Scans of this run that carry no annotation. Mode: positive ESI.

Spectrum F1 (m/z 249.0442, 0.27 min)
82.996 23
101.006 46
113.008 20
129.001 100
131.015 22
143.016 59
147.011 34
155.017 46
186.111 62
232.115 32

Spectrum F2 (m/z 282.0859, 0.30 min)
84.079 22
123.053 60
141.064 37
142.085 24
155.016 28
196.095 28
198.111 24
216.121 100
244.116 49
262.126 68

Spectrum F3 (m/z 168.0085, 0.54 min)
84.958 19
91.052 5
93.068 8
102.043 4
103.052 72
104.057 16
105.044 8
120.079 100
121.081 18

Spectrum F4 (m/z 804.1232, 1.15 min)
181.083 17
183.061 1
183.097 100
184.101 10
622.031 2
644.011 8
645.018 1

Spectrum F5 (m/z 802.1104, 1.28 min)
179.066 2
181.082 100
182.086 13
183.097 21
644.009 5

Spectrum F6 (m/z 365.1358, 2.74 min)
305.154 41
306.154 4
363.161 100
365.135 30

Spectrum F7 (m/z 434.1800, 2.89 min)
123.042 16
139.037 12
147.043 11
151.037 93
165.051 7
181.048 21
193.048 11
303.085 100
304.089 20
305.097 11

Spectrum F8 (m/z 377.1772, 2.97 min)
149.059 6
299.109 11
305.156 13
306.166 6
377.177 100

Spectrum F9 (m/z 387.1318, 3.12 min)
139.003 5
177.021 4
195.031 41
196.036 5
213.041 100
214.046 8
231.052 58
232.056 6
249.062 22
259.137 4

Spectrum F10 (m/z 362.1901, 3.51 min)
110.972 6
121.063 7
190.044 6
191.065 6
211.058 6
314.229 7
359.686 10
360.172 14
362.188 100

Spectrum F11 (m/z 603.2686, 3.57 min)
227.058 37
228.062 4
245.069 37
246.071 4
263.079 23
264.082 2
415.163 100
416.166 20
417.167 4
433.172 2

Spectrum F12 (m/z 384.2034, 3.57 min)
121.062 5
143.084 5
149.058 6
171.035 6
195.101 6
211.088 8
227.058 11
365.190 6
382.185 7
384.203 100

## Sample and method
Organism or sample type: Homo sapiens
MS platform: maXis
Sample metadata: clinical group: pregnant; treatment: after probiotic supplement; method: C18 RP-UHPLC, positive, Bruker maXis Impact; material: rectal swab
Data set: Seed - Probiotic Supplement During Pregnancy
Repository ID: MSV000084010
